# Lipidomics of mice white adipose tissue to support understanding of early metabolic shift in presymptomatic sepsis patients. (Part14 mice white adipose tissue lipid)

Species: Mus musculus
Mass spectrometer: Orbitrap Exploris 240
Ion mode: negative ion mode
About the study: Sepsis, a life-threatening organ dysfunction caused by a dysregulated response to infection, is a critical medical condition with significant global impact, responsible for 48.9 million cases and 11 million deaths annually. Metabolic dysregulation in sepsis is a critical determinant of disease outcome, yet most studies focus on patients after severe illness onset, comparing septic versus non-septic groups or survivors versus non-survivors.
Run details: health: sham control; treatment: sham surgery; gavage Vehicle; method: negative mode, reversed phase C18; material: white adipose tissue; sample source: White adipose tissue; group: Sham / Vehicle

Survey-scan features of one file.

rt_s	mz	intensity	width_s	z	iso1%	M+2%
343	205.840	3.3e5	23	-	-	-
343	1064.026	3.3e5	6	1	94	-
343	821.114	2.7e5	7	-	-	-
343	1026.059	2.5e5	6	1	92	-
343	983.051	3.3e5	6	1	80	101
346	829.980	1.5e6	6	1	53	58
346	868.003	1.3e6	6	-	-	-
346	871.999	8.0e5	6	1	51	33
346	806.140	2.3e5	3	-	-	-
347	848.040	2.7e6	6	1	62	83
347	789.144	2.2e6	5	1	67	58
347	884.053	1.3e6	28	1	63	-
347	857.131	1.1e6	6	1	70	-
347	882.060	9.1e5	10	1	84	-
347	858.069	8.4e5	6	1	44	40
347	779.116	7.9e5	5	1	74	96
347	862.100	4.5e5	6	1	69	68
347	235.926	4.1e5	63	-	-	-
347	836.016	2.3e5	5	1	72	-
347	827.982	1.0e6	6	1	72	-
347	927.969	4.5e5	6	1	81	-
347	919.076	4.0e5	6	1	92	76
347	801.120	3.9e5	6	-	-	-
347	898.026	2.5e5	6	1	84	94
348	817.158	1.9e6	5	1	73	63
348	937.998	7.7e5	6	1	76	85
348	727.107	7.5e5	5	1	63	49
348	929.967	6.4e5	5	1	57	49
348	990.027	6.0e5	5	1	53	43
348	655.067	5.9e5	6	1	61	51
348	979.997	5.2e5	5	1	64	66
348	853.136	4.9e5	5	1	76	93
348	948.023	4.4e5	5	1	75	34
348	962.080	4.1e5	6	1	74	-
348	988.027	4.0e5	6	1	87	-
348	880.153	3.7e5	6	1	78	74
348	802.121	3.4e5	6	-	-	-
348	922.076	3.1e5	6	1	64	66
349	952.051	9.6e5	6	1	78	97
349	944.020	9.5e5	6	1	63	58
349	747.116	9.1e5	5	1	49	23
349	942.025	6.1e5	5	1	82	-
349	979.130	4.9e5	5	1	80	73
349	977.999	2.8e5	6	1	86	-
351	1066.026	3.9e5	7	1	73	56
352	1038.078	2.7e6	7	1	85	80
352	821.114	4.8e5	6	1	71	67
352	965.156	4.2e5	5	1	90	66
352	1055.994	3.9e5	8	1	59	64
352	1043.019	3.8e5	6	1	75	63
352	1016.024	3.0e5	6	1	86	-
352	1007.148	2.6e6	8	1	88	-
352	929.132	2.3e6	7	1	86	103
352	956.152	2.1e6	7	1	84	81
352	983.051	4.4e5	7	1	85	109
352	964.077	3.7e5	10	1	79	79
352	1026.060	3.7e5	7	1	92	-
352	1064.026	3.2e5	6	1	89	-
352	1055.128	2.7e5	7	-	-	-
352	1051.056	2.5e5	7	1	102	94
352	1053.132	2.3e5	7	1	87	-
353	849.112	1.5e6	6	1	72	64
353	877.145	7.6e5	6	1	54	25
353	731.065	2.5e5	6	1	70	52
354	952.140	3.2e5	8	-	-	-
354	741.154	3.3e5	5	1	58	-
355	788.073	2.4e6	5	1	64	72
355	770.013	1.4e6	5	1	56	57
355	798.102	8.3e5	5	1	62	42
355	1350.248	2.8e5	4	1	102	-
356	768.016	1.1e6	6	1	54	-
356	885.055	6.5e5	6	-	-	-
356	894.085	9.8e5	9	1	58	-
356	893.088	7.9e5	5	-	-	-
356	902.112	4.6e5	11	-	-	-
356	903.114	4.3e5	11	-	-	-
356	929.966	2.9e5	4	1	63	49
357	939.997	3.0e5	3	-	-	-
357	937.997	2.5e5	5	1	81	-
359	939.161	2.0e6	7	1	82	-
360	905.977	8.1e5	7	1	58	58
360	811.127	5.3e5	6	1	62	59
360	903.980	4.8e5	8	1	76	-
360	905.112	4.6e5	8	-	-	-
360	916.007	4.2e5	7	1	54	-
360	914.010	3.0e5	7	1	89	-
360	828.154	2.4e5	6	-	-	-
360	1487.285	2.3e6	5	1	136	-
360	671.099	9.7e5	6	1	57	48
360	815.140	7.1e5	5	1	69	-
360	653.086	4.1e5	5	1	68	39
360	833.034	4.0e5	7	1	70	-
360	826.063	3.0e5	7	-	-	-
361	888.061	2.6e6	7	1	71	59
361	802.123	5.0e5	11	-	-	-
361	876.039	4.9e5	8	1	86	-
361	835.032	4.8e5	5	1	40	31
361	930.015	3.3e5	7	1	62	39
361	929.018	2.9e5	7	-	-	-
362	891.010	7.7e5	7	1	65	100
362	866.008	7.2e5	7	1	66	-
362	831.112	6.4e5	7	1	72	87
362	906.111	3.1e5	7	1	77	33
362	928.016	3.0e5	7	-	-	-
362	901.038	2.8e5	7	1	71	-
362	800.544	4.6e5	7	1	42	-
364	824.068	2.7e5	6	-	-	-
364	813.175	2.5e5	5	-	-	-
364	1088.015	4.4e5	5	1	92	98
364	1079.984	4.1e5	5	1	77	76
364	1077.986	3.1e5	6	1	95	-
364	1069.098	2.4e5	4	1	98	104
366	846.011	1.5e6	3	1	70	63
366	844.014	1.3e6	3	1	59	-
366	817.151	5.9e5	4	1	62	60
366	852.047	2.9e5	3	-	-	-
366	874.100	1.2e6	3	1	66	48
366	880.120	5.1e5	3	1	37	-
366	888.151	3.4e5	2	1	87	-
367	746.169	2.6e6	3	1	65	49
368	976.135	2.4e6	13	-	-	-
368	970.098	1.5e6	14	-	-	-
368	979.134	1.0e6	14	1	35	-
368	1016.085	3.2e5	3	-	-	-
368	683.173	2.5e6	5	1	68	40
368	773.205	1.2e6	5	1	70	55
368	639.126	1.1e6	5	1	65	-
368	567.088	6.2e5	5	-	-	-
368	669.121	5.4e5	3	-	-	-
369	713.145	1.1e6	7	1	71	35
370	961.071	1.8e6	15	-	-	-
370	873.181	1.2e6	8	-	-	-
370	921.103	8.6e5	7	-	-	-
370	996.046	8.2e5	10	-	-	-
370	981.078	6.1e5	12	-	-	-
370	1018.086	6.0e5	9	-	-	-
371	902.216	1.3e6	7	-	-	-
371	203.074	1.2e6	9	-	-	-
371	952.174	9.4e5	12	-	-	-
371	655.158	9.3e5	9	-	-	-
371	201.071	8.6e5	6	-	-	-
371	219.307	7.5e5	7	-	-	-
371	227.496	6.4e5	5	-	-	-
371	911.195	6.2e5	6	-	-	-
371	219.807	6.0e5	6	-	-	-
371	581.139	4.8e5	8	-	-	-
372	971.101	8.9e5	14	-	-	-
372	997.048	8.7e5	8	-	-	-
372	656.160	7.2e5	7	-	-	-
372	440.889	6.1e5	5	-	-	-
372	227.022	5.4e5	6	-	-	-
372	315.058	4.8e5	6	-	-	-
372	507.121	4.3e5	9	-	-	-
372	1020.083	4.0e5	5	-	-	-
372	879.327	1.7e6	7	-	-	-
372	897.205	1.3e6	9	1	56	-
372	995.049	9.5e5	10	-	-	-
372	243.053	9.4e5	7	-	-	-
372	992.049	9.2e5	10	1	84	-
372	317.072	8.9e5	7	-	-	-
372	219.301	6.2e5	6	-	-	-
372	227.491	5.3e5	11	-	-	-
372	997.163	4.6e5	6	-	-	-
373	298.046	2.4e6	7	-	-	-
373	299.043	1.4e6	6	-	-	-
373	931.134	9.5e5	11	1	90	-
373	219.557	6.1e5	7	-	-	-
373	963.065	5.2e5	9	-	-	-
373	960.128	4.2e5	4	-	-	-
373	736.494	4.1e5	4	-	-	-
373	219.801	3.5e5	5	-	-	-
373	945.203	7.5e5	8	-	-	-
373	913.192	6.9e5	8	-	-	-
373	1017.084	6.6e5	10	-	-	-
373	874.178	4.4e5	7	-	-	-
373	657.157	3.4e5	3	-	-	-
374	994.046	1.3e6	11	-	-	-
374	946.202	8.7e5	4	-	-	-
374	803.197	8.6e5	16	-	-	-
375	977.134	2.1e6	13	1	79	-
375	863.162	1.4e6	5	1	62	55
377	969.102	2.5e6	14	-	-	-
377	980.134	4.3e5	6	-	-	-
377	806.194	3.4e5	4	-	-	-
377	372.901	3.0e5	7	-	-	-
378	667.141	4.9e5	5	1	50	-
378	461.115	4.2e5	6	-	-	-
379	525.078	6.1e5	6	-	-	-
379	1367.351	2.5e6	7	-	-	-
379	742.154	4.6e5	8	-	-	-
380	730.288	7.6e5	5	-	-	-
380	774.069	4.8e5	7	-	-	-
380	824.061	4.3e5	9	-	-	-
380	227.495	4.0e5	6	-	-	-
380	773.203	3.4e5	7	-	-	-
381	755.175	1.2e6	8	1	60	57
381	725.144	9.8e5	7	1	41	-
381	417.071	7.8e5	7	-	-	-
381	1420.261	6.5e5	5	1	137	-
381	389.076	5.5e5	7	-	-	-
